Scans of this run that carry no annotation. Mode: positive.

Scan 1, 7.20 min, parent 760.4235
244.129[100]
293.186[34]
517.303[22]
321.181[21]
180.102[18]
265.191[17]
418.234[14]
147.077[9]
182.118[7]
489.308[6]
194.118[5]
227.103[4]
130.050[3]
237.196[3]
760.416[2]
527.285[2]
196.170[1]

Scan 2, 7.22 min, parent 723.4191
723.424[100]
263.141[61]
473.279[29]
110.072[27]
251.152[27]
223.157[22]
461.290[14]
398.222[13]
178.135[10]
285.137[9]
211.146[7]
183.150[7]
608.359[4]
586.365[3]
86.097[3]
433.296[2]
326.209[2]
439.295[2]
212.120[2]
166.062[2]
83.061[2]
95.061[2]
120.081[2]
234.125[2]
138.067[1]
376.225[1]
206.129[1]
257.141[1]

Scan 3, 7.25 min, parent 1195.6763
1195.680[100]
952.558[69]
244.129[64]
440.251[55]
756.435[33]
738.424[26]
310.213[25]
211.144[24]
553.336[21]
183.149[20]
643.351[14]
862.543[12]
934.548[10]
423.297[9]
147.076[9]
720.411[7]
494.297[7]
625.339[6]
607.385[6]
342.185[5]
619.421[5]
839.474[5]
625.395[4]
506.336[4]
607.331[4]
680.436[4]
294.181[3]
589.374[3]

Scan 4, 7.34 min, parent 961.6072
747.476[100]
734.480[76]
961.606[67]
407.265[54]
520.349[48]
634.392[46]
308.197[34]
492.355[16]
379.270[15]
211.144[14]
183.149[13]
719.480[11]
606.397[10]
195.113[9]
310.212[8]
521.309[7]
617.366[6]
215.139[6]
504.281[5]
200.140[5]
167.118[5]
126.055[5]
423.298[4]
535.323[4]
734.409[4]
325.186[4]
98.060[4]
228.135[3]

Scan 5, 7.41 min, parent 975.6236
975.626[100]
244.130[28]
732.503[28]
310.213[21]
211.144[21]
423.298[20]
183.149[17]
440.251[15]
536.382[14]
324.229[8]
395.303[8]
508.387[4]
147.077[4]
553.336[4]
169.134[3]
633.434[3]
226.119[2]
619.418[2]
306.218[2]
652.405[2]
520.351[2]
213.160[2]
747.476[2]
197.129[2]
339.204[2]
567.353[1]
477.344[1]
491.365[1]

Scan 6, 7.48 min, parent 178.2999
67.003[100]
110.121[94]
139.892[87]
96.926[87]
133.887[84]
113.031[83]
56.050[82]

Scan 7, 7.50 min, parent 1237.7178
1237.715[100]
926.498[73]
894.544[45]
583.324[26]
455.265[18]
342.181[13]
766.485[12]
1025.566[11]
217.134[10]
120.081[9]
472.292[8]
427.270[8]
245.129[8]
486.271[5]
795.476[5]
358.213[5]
555.328[5]
344.182[4]
696.406[4]
667.417[3]
213.160[3]
454.231[3]
195.113[3]
568.349[3]
653.401[3]
682.393[2]
1220.621[2]
314.187[2]

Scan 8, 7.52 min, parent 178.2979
104.058[100]
132.081[93]

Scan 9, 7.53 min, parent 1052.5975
245.114[100]
827.431[86]
583.325[44]
828.434[29]
455.266[16]
342.182[13]
120.081[11]
584.329[11]
217.134[10]
638.352[10]
472.293[9]
1032.611[9]
865.479[9]
355.162[8]
308.198[8]
427.271[8]
620.342[8]
537.305[7]
933.541[7]
926.500[7]
183.150[6]
409.246[6]
1033.612[6]
246.117[6]
195.113[6]
486.271[5]
391.235[5]
834.472[5]

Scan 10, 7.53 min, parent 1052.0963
827.431[100]
245.114[96]
583.326[53]
455.267[17]
342.182[13]
1032.610[11]
926.500[11]
638.353[10]
217.134[10]
472.294[9]
865.479[9]
120.081[8]
355.162[8]
183.150[7]
427.272[7]
620.342[7]
308.198[7]
486.272[7]
834.474[7]
933.542[7]
682.394[6]
195.113[6]
409.246[6]
537.306[5]
391.235[5]
555.331[5]
373.174[4]
148.061[4]

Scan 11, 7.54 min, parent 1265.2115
827.432[100]
583.326[48]
245.114[36]
828.434[27]
653.363[22]
455.266[16]
340.162[15]
342.182[12]
453.247[12]
635.353[12]
226.119[11]
217.134[11]
427.271[10]
245.129[10]
472.293[10]
120.081[10]
584.329[9]
926.500[8]
638.352[8]
1032.613[8]
620.342[7]
933.544[6]
355.162[6]
636.341[5]
425.252[5]
834.474[5]
682.394[5]
486.272[5]

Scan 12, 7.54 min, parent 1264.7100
827.431[100]
583.325[37]
245.113[29]
653.363[20]
340.162[14]
455.266[13]
217.134[11]
635.352[11]
926.500[10]
342.181[9]
453.246[9]
120.081[8]
226.119[8]
1032.611[8]
245.128[7]
472.293[7]
933.544[7]
638.353[7]
427.271[6]
355.162[6]
620.341[5]
636.337[5]
486.272[4]
682.392[4]
834.469[4]
183.149[4]
195.113[4]
555.330[4]

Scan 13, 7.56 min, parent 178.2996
75.026[100]
78.018[85]
153.893[79]
69.093[70]

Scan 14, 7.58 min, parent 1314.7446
926.499[100]
344.182[41]
583.325[33]
927.503[28]
653.363[21]
227.103[13]
340.162[12]
455.266[11]
226.119[10]
635.352[10]
217.134[10]
120.081[10]
342.182[10]
1025.568[9]
453.247[9]
1032.610[8]
638.352[8]
199.108[8]
472.293[7]
245.129[7]
620.341[6]
933.541[6]
229.119[6]
636.338[6]
472.241[6]
454.230[6]
584.327[6]
427.271[6]

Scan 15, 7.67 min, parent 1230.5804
1230.578[100]
1213.549[12]
1141.568[9]
1116.542[6]
973.468[5]
686.005[5]
250.046[4]
398.216[4]
364.009[4]
312.212[4]
183.150[4]
411.955[3]
498.390[3]
213.110[3]
131.967[3]

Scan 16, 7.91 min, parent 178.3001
162.087[100]
132.080[95]
91.077[93]
149.928[88]
56.982[79]

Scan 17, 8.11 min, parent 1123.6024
539.287[100]
652.370[78]
295.165[77]
392.218[67]
583.323[66]
511.292[35]
1054.065[24]
314.187[23]
199.108[21]
427.270[21]
325.346[19]
158.897[19]
150.830[15]
109.863[13]
125.053[12]
121.118[12]

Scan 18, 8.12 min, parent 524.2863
506.275[100]
524.286[45]
506.312[28]
335.273[27]
367.246[17]
385.256[10]
122.027[8]
385.291[6]
367.280[5]
201.164[5]
147.117[5]
486.304[5]
159.117[5]
161.132[4]
81.070[4]
347.273[4]
133.101[4]
333.258[4]
107.086[4]
222.025[4]
121.101[4]
105.070[3]
119.085[3]
187.148[3]
173.132[3]
171.117[3]
255.211[3]
468.293[3]

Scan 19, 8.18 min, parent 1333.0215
1331.449[100]
1329.731[97]
1321.817[95]
1328.373[93]
1307.785[86]
1329.456[84]
1330.135[84]
1324.306[82]
1325.006[82]
1320.661[81]
539.164[75]
928.301[71]
942.063[66]
1331.098[66]
120.081[65]
902.223[63]
398.852[62]
318.797[61]
171.978[56]
220.780[53]
129.102[52]

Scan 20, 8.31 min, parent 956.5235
450.271[100]
956.521[76]
694.392[74]
296.197[35]
337.223[16]
183.149[14]
155.081[13]
245.129[9]
217.133[9]
211.145[8]
204.934[8]
365.219[7]
485.256[7]
309.257[6]
446.720[6]
153.901[5]
137.964[5]
129.902[5]
131.143[4]
101.085[4]
112.977[4]

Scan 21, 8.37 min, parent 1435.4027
1432.812[100]
1433.618[91]
1433.810[88]
1435.417[84]
1430.476[57]
1432.477[53]
129.102[49]
1432.641[48]
1429.094[46]
1430.253[42]
1431.374[39]
1430.674[38]
1414.641[34]
1409.928[31]
591.148[30]
289.867[30]
995.154[29]
483.672[29]
547.730[26]
463.076[26]
706.428[24]
201.124[24]
245.907[22]
161.883[19]
144.010[17]

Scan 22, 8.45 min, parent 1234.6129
1234.615[100]
1217.586[16]
1145.603[16]
1120.572[7]
977.515[4]
359.207[4]
281.787[3]
613.302[3]
944.566[3]
499.147[3]
618.497[3]
572.328[3]
617.353[3]
251.904[3]
137.177[3]
121.019[3]
119.832[3]
392.244[3]
226.054[3]
137.182[2]
163.940[2]
151.905[2]
176.137[2]
189.172[2]
120.939[2]

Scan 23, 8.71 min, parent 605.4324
605.432[100]
587.421[59]
215.139[13]
567.415[13]
428.334[7]
303.171[5]
476.462[5]
406.055[5]
271.034[5]
150.955[5]
466.476[4]

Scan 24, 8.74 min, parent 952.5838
229.155[100]
934.573[58]
952.584[35]
706.426[29]
724.436[26]
360.196[20]
575.386[16]
557.375[15]
688.415[10]
513.350[9]
531.359[8]
662.401[7]
890.547[7]
547.392[5]
916.563[5]
537.369[4]
914.568[4]
495.337[4]
446.344[4]
680.407[4]
593.395[4]
686.423[4]
157.098[3]
644.389[3]
549.373[3]
529.377[3]
539.365[3]
668.408[3]

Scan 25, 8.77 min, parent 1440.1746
1438.472[100]
426.153[96]
1186.825[92]
1324.388[85]
538.911[78]
160.918[71]
708.824[71]
295.284[69]
295.890[67]
392.986[66]
434.996[65]
311.714[65]
429.842[63]
129.102[57]
160.866[54]
137.994[54]
136.087[49]

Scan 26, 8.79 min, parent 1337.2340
1335.077[100]
1314.125[99]
1285.145[98]
855.884[73]
327.156[70]
286.063[70]
129.102[66]
261.253[66]
1277.797[64]
333.308[63]
378.078[59]
302.104[57]
192.929[57]
120.081[47]

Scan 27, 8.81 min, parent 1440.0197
1416.016[100]
1369.605[90]
1430.857[84]
1438.401[71]
1364.497[69]
1024.262[67]
1438.221[67]
1435.141[64]
1054.204[61]
1373.857[60]
776.253[57]
1348.249[55]
970.989[55]
906.180[52]
414.965[51]
726.754[51]
502.295[50]
371.059[49]
813.679[49]
468.694[48]
256.229[47]
152.103[41]
163.191[40]
161.923[39]
153.887[35]
134.936[31]

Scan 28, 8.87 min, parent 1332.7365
1327.518[100]
1315.993[97]
1331.119[96]
1322.027[93]
309.014[91]
1325.879[89]
977.295[86]
937.727[85]
1304.718[83]
657.103[81]
517.606[80]
1317.356[75]
243.755[71]
392.195[70]
206.188[64]
120.081[61]

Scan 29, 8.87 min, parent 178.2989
149.417[100]
53.327[96]
53.130[94]
161.527[94]
124.371[84]
176.245[84]
54.148[80]
152.420[80]
105.707[79]
51.370[78]
60.421[71]

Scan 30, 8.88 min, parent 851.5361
229.154[100]
833.525[47]
851.535[44]
605.377[21]
623.388[18]
577.383[11]
360.196[10]
446.343[9]
579.362[8]
561.350[8]
575.388[7]
294.354[5]
557.378[4]
360.170[4]
187.091[4]
314.078[4]
130.084[3]
110.893[3]

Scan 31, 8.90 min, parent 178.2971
68.920[100]
75.026[92]
70.070[90]
147.866[85]
73.920[71]

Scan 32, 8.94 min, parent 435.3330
390.275[100]
408.286[42]
435.333[13]
316.202[8]
294.943[5]
85.038[5]
424.867[5]
288.042[5]
274.897[5]

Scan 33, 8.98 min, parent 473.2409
80.948[100]
473.241[85]
437.265[73]
415.283[5]

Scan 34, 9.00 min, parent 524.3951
132.102[100]
178.297[50]
86.096[47]
178.306[14]
203.867[3]
120.260[3]
122.356[3]
96.351[3]
108.452[3]
113.794[3]
106.621[3]
125.355[3]

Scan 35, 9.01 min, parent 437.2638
437.265[100]
381.699[3]
228.167[3]
246.939[3]
147.159[3]
179.143[3]
280.939[2]
268.982[2]
75.966[2]

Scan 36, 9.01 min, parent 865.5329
749.800[100]
733.401[86]
304.182[76]
264.807[68]
198.784[62]
121.053[52]
97.944[41]

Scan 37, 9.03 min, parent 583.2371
583.238[100]
229.056[36]
374.084[18]
230.064[17]
477.195[11]
356.197[10]
354.182[10]
228.048[9]
232.144[7]
392.222[7]
265.236[6]
262.740[6]
249.216[6]
268.935[6]
240.067[6]
117.853[6]
229.067[6]
126.827[6]

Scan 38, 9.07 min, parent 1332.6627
1330.004[100]
1326.375[68]
1329.797[42]
129.102[38]
321.268[36]
198.990[34]
672.790[33]
233.257[32]
261.256[28]
200.071[28]
162.131[26]
129.922[24]
130.144[21]

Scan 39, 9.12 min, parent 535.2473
142.939[100]
535.248[48]
183.965[2]
160.949[2]
164.181[2]
440.518[2]
381.691[2]
100.053[2]
252.933[2]
106.852[2]
80.869[2]
131.163[2]

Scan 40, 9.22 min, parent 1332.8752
1331.314[100]
1322.396[92]
1317.650[91]
1233.344[86]
1326.069[86]
1318.097[82]
609.425[77]
1326.236[77]
1245.000[70]
695.924[67]
435.870[62]
644.823[59]
179.157[50]
130.117[44]
132.005[44]

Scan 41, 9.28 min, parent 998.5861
375.306[100]
410.343[36]
543.753[7]
408.327[6]
398.227[6]
195.179[6]
117.071[5]
164.214[4]
147.885[4]
112.845[4]
112.951[4]
104.049[3]

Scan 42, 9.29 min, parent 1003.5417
415.299[100]
397.286[26]
433.308[24]
743.059[21]
681.214[20]
248.791[20]
945.047[20]
232.851[20]
233.260[17]
148.861[17]
123.038[12]
113.929[11]
99.932[11]
100.921[10]

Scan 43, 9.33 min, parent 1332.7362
1260.929[100]
1225.328[56]
1330.156[54]
1331.115[54]
1328.591[53]
1330.319[47]
1279.298[45]
1199.571[36]
173.047[34]
231.954[34]
385.681[33]
236.105[32]
120.081[32]
304.214[32]
526.426[32]
231.266[31]
179.798[24]

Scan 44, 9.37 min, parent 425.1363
425.136[100]
216.064[4]
307.250[4]
247.268[4]
261.217[3]

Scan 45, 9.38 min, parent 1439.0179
1437.244[100]
1437.432[60]
1371.672[56]
1434.621[42]
1435.882[31]
1433.346[27]
1172.154[25]
220.988[23]
393.989[23]
350.225[22]
484.326[22]
222.744[22]
328.721[20]
182.039[18]
143.875[17]

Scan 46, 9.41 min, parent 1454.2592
1452.559[100]
1450.511[44]
1327.189[39]
1428.019[39]
1444.965[38]
321.076[36]
1367.589[35]
360.889[33]
1411.627[32]
1295.387[31]
328.907[28]
129.102[27]
207.884[25]

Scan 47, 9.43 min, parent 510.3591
475.323[100]
219.103[14]
457.312[11]
189.092[6]
510.359[5]
419.295[5]
161.132[4]
135.117[4]
215.180[4]
147.117[4]
107.085[4]
297.258[4]
93.070[4]
191.071[4]
81.070[3]
133.101[3]
187.148[3]
161.061[3]
175.148[3]
119.085[3]
149.132[3]
241.195[3]
145.101[3]
201.164[3]
159.117[3]
95.085[3]
105.070[3]
255.211[3]

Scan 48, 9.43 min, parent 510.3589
476.325[100]
189.092[10]
458.314[10]
219.103[9]
420.296[7]
81.070[5]
119.086[5]
121.101[4]
144.944[4]
479.293[4]
161.060[4]
107.085[4]
425.927[3]
367.194[3]

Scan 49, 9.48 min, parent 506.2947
373.291[100]
355.280[29]
408.328[23]
117.071[11]
147.117[5]
161.132[4]
135.117[4]
149.132[4]
81.070[4]
107.085[4]
193.139[3]
95.085[3]
391.301[3]
133.101[3]
215.179[3]
121.101[3]
175.148[3]
93.070[3]
291.212[3]
105.070[3]
109.101[2]
145.101[2]
119.085[2]
159.117[2]
189.164[2]
201.164[2]
179.123[2]
245.170[2]

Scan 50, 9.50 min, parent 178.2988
144.126[100]
134.097[97]
83.924[82]
63.015[78]
93.069[77]
53.048[72]

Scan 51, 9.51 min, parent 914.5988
373.290[100]
408.327[75]
355.280[23]
391.301[11]
752.149[5]
598.726[5]
426.339[5]
117.071[5]
378.722[5]
300.828[5]
210.191[4]
185.072[4]
228.784[4]
245.264[4]
216.973[4]
163.020[4]
262.769[4]
93.070[3]
105.070[3]
119.955[3]

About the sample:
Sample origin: Bifidobacterium longum
Instrument: Orbitrap Fusion Lumos
Preparation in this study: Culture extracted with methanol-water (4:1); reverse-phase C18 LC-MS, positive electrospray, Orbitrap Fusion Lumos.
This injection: material: culture; treatment: GR-7 (bile salt hydrolase inhibitor) with cholic acid and deoxycholic acid; method: C18 reverse phase, positive ESI, Orbitrap Fusion Lumos; time: 8 hours; extract: methanol-water (4:1)
Study: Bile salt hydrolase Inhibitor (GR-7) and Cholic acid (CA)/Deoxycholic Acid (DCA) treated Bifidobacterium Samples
